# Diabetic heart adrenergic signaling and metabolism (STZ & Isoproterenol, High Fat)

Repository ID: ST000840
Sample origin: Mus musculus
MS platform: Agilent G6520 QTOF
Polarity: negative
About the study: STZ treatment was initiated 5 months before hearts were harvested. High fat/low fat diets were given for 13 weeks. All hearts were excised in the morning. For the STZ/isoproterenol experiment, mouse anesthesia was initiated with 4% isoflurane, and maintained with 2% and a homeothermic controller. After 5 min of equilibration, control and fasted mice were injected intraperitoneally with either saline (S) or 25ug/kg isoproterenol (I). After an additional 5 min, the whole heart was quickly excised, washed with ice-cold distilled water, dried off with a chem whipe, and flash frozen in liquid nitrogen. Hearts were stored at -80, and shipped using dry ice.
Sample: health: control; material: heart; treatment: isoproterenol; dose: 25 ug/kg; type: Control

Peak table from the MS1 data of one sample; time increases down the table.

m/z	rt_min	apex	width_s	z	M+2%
999.583	8.84	1.1e3	26	1	-
376.020	8.86	3.5e3	35	-	-
253.005	8.86	9.1e2	7	-	-
771.485	8.86	7.8e2	5	-	-
1135.584	8.87	2.2e3	33	1	-
1073.575	8.87	2.1e3	31	-	-
1072.577	8.87	1.9e3	32	-	-
252.011	8.87	1.5e3	26	-	-
937.583	8.87	9.2e2	25	-	-
991.924	8.87	9.1e2	66	-	-
1137.082	8.89	2.2e3	32	-	-
1135.084	8.92	3.1e3	34	-	-
1074.079	8.94	1.0e3	31	2	-
896.595	8.94	7.7e2	8	-	-
1199.088	8.96	3.0e3	35	-	-
1137.577	8.96	1.3e3	30	2	-
1150.069	8.96	1.1e3	32	-	-
121.024	8.97	1.2e3	14	-	-
960.581	8.97	8.5e2	8	-	-
648.024	8.99	3.8e3	43	-	-
1146.575	9.01	9.1e2	34	1	-
775.033	9.02	2.4e3	44	-	-
525.011	9.02	1.2e3	31	-	-
1083.578	9.02	1.1e3	32	-	-
959.575	9.04	2.0e3	34	-	-
136.884	9.04	1.1e3	38	-	-
190.045	9.06	2.1e3	10	-	-
647.029	9.07	2.7e3	45	-	-
1047.018	9.07	9.6e2	7	-	-
363.061	9.07	7.7e2	10	-	-
1168.054	9.09	3.9e3	15	1	48
180.025	9.09	1.6e3	22	-	-
1082.580	9.09	1.3e3	42	-	-
273.991	9.09	1.0e3	9	-	-
934.002	9.09	9.8e2	16	-	-
206.001	9.11	2.4e3	47	-	-
74.021	9.11	8.3e2	37	-	-
806.479	9.12	1.5e3	21	1	-
817.997	9.12	8.9e2	11	-	-
177.032	9.12	8.4e2	11	-	-
931.554	9.12	7.6e2	26	-	-
1190.038	9.14	2.4e3	12	1	56
129.040	9.14	1.1e3	7	-	-
265.034	9.14	1.0e3	5	-	-
771.490	9.14	9.3e2	38	-	-
253.207	9.14	7.9e2	52	-	-
274.984	9.14	7.9e2	10	-	-
176.032	9.16	3.1e3	12	-	-
558.970	9.16	2.4e3	14	-	-
292.973	9.16	2.0e3	15	-	-
310.984	9.16	1.9e3	15	-	-
808.991	9.16	1.9e3	20	-	-
830.970	9.16	1.2e3	11	-	-
173.109	9.16	9.0e2	14	-	-
847.510	9.16	8.6e2	22	-	-
818.997	9.16	8.3e2	6	-	-
560.964	9.16	8.3e2	13	-	-
1087.001	9.17	3.2e3	10	1	56
457.977	9.17	1.2e3	9	-	-
691.977	9.17	1.2e3	13	-	-
961.991	9.19	3.5e3	10	1	-
832.491	9.19	2.6e3	29	-	-
1108.984	9.19	2.1e3	10	1	57
433.959	9.19	1.9e3	13	-	-
280.225	9.19	1.4e3	55	-	-
273.993	9.19	1.2e3	25	-	-
285.088	9.19	1.1e3	39	-	-
852.953	9.19	1.1e3	11	-	-
546.990	9.19	8.8e2	12	-	-
938.966	9.19	7.9e2	150	-	-
983.969	9.21	3.7e3	13	1	32
580.951	9.21	2.3e3	13	-	-
727.944	9.21	1.4e3	12	-	-
376.953	9.21	1.3e3	10	-	-
158.074	9.21	1.1e3	14	-	-
770.489	9.21	9.9e2	54	-	-
1104.564	9.21	9.7e2	18	1	-
582.949	9.21	8.6e2	9	-	-
705.954	9.21	7.8e2	12	-	-
1005.957	9.22	2.3e3	10	1	43
1130.968	9.22	1.5e3	8	1	50
229.961	9.22	1.1e3	20	-	-
1152.948	9.22	1.0e3	8	-	-
327.218	9.22	9.5e2	7	-	-
622.935	9.24	3.8e3	10	-	-
699.453	9.24	3.1e3	27	1	-
461.021	9.24	2.2e3	16	-	-
733.023	9.24	2.1e3	11	1	28
790.981	9.24	1.5e3	9	-	-
1056.516	9.24	1.4e3	17	1	-
916.926	9.24	1.3e3	9	-	-
880.011	9.24	1.1e3	7	-	-
744.519	9.24	8.5e2	29	-	-
918.917	9.24	8.5e2	8	-	-
315.027	9.24	7.8e2	6	-	-
769.929	9.26	2.3e3	9	-	-
145.982	9.26	1.5e3	21	-	-
771.925	9.26	1.4e3	8	-	-
680.895	9.26	1.1e3	9	-	-
777.536	9.26	8.2e2	10	-	-
455.015	9.26	8.0e2	8	-	-
643.988	9.27	3.5e3	11	1	-
321.073	9.27	3.4e3	20	-	-
468.065	9.27	1.9e3	14	-	-
624.933	9.27	1.7e3	11	-	-
206.005	9.27	1.6e3	9	-	-
937.976	9.27	1.5e3	25	-	-
533.901	9.27	1.5e3	12	-	-
754.076	9.27	1.4e3	14	-	-
615.057	9.27	9.5e2	10	-	-
747.479	9.27	9.0e2	60	-	-
269.954	9.27	8.1e2	16	-	-
294.045	9.29	3.5e3	21	-	-
607.084	9.29	3.4e3	15	-	-
329.070	9.29	1.3e3	9	-	-
489.120	9.29	1.2e3	16	-	-
535.896	9.29	1.2e3	10	-	-
286.090	9.29	1.0e3	19	-	-
228.060	9.29	8.6e2	7	-	-
526.022	9.29	8.1e2	14	-	-
702.455	9.29	7.9e2	26	-	-
657.553	9.29	7.7e2	81	-	-
386.907	9.31	1.7e3	15	-	-
667.040	9.31	1.3e3	19	-	-
812.033	9.31	1.2e3	12	-	-
308.022	9.31	1.2e3	19	-	-
327.223	9.31	1.1e3	4	-	-
703.942	9.31	1.0e3	13	-	-
806.495	9.31	9.7e2	8	-	-
869.991	9.31	9.6e2	13	-	-
814.030	9.31	8.0e2	19	-	-
665.041	9.32	2.8e3	14	-	-
1032.513	9.32	1.5e3	35	1	39
701.945	9.32	1.3e3	12	-	-
379.028	9.32	1.3e3	16	-	-
775.132	9.32	1.1e3	20	-	-
282.240	9.32	9.6e2	59	-	-
834.501	9.32	9.0e2	54	-	-
642.540	9.32	8.0e2	18	-	-
482.075	9.34	3.3e3	20	-	-
554.954	9.34	2.1e3	14	-	-
888.535	9.34	1.5e3	5	-	-
556.950	9.34	1.4e3	22	-	-
688.094	9.34	1.1e3	14	-	-
833.088	9.34	1.1e3	17	-	-
120.032	9.34	9.9e2	27	-	-
777.528	9.34	8.0e2	40	-	-
628.152	9.36	3.0e3	77	-	-
656.552	9.36	1.7e3	75	-	-
722.997	9.36	1.6e3	18	2	-
354.019	9.36	1.5e3	29	-	-
701.455	9.36	1.5e3	28	-	-
504.056	9.36	1.2e3	23	-	-
364.106	9.36	1.1e3	14	-	-
724.991	9.36	1.1e3	8	-	-
547.079	9.36	1.1e3	9	-	-
598.476	9.36	1.0e3	34	-	-
833.507	9.36	1.0e3	9	-	-
687.089	9.36	9.2e2	11	-	-
770.497	9.36	8.4e2	8	-	-
891.037	9.36	7.7e2	12	-	-
371.984	9.37	2.3e3	29	-	-
232.036	9.37	2.3e3	20	-	-
725.000	9.37	1.1e3	19	-	-
402.083	9.37	8.2e2	5	-	-
603.943	9.37	7.8e2	44	-	-
520.048	9.39	2.4e3	17	-	-
409.958	9.39	2.2e3	20	-	-
132.078	9.39	1.5e3	19	-	-
519.068	9.39	1.2e3	21	-	-
650.122	9.39	1.2e3	15	-	-
465.918	9.39	1.0e3	23	-	-
144.059	9.39	9.3e2	12	-	-
336.008	9.39	7.7e2	23	-	-
407.960	9.41	3.3e3	22	-	-
196.059	9.41	2.2e3	13	-	-
482.144	9.41	2.0e3	8	-	-
649.201	9.41	1.5e3	16	-	-
547.086	9.41	1.3e3	11	-	-
635.961	9.41	1.1e3	18	-	-
467.915	9.41	1.1e3	20	-	-
306.985	9.41	8.5e2	22	-	-
504.129	9.41	8.4e2	14	-	-
1066.023	9.41	8.4e2	12	-	-
893.044	9.41	8.1e2	18	-	-
568.130	9.41	8.0e2	12	-	-
510.170	9.41	7.7e2	11	-	-
169.010	9.42	3.1e3	11	-	-
978.624	9.42	2.8e3	23	1	-
686.097	9.42	2.6e3	15	-	-
431.008	9.42	2.5e3	18	-	-
540.031	9.42	1.7e3	24	-	-
482.140	9.42	1.5e3	7	-	-
744.054	9.42	1.5e3	17	-	-
129.037	9.42	1.4e3	22	-	-
504.121	9.42	1.0e3	14	-	-
805.525	9.42	9.0e2	37	-	-
671.175	9.42	8.2e2	13	-	-
1054.567	9.42	8.1e2	21	-	-
597.061	9.44	2.1e3	14	-	-
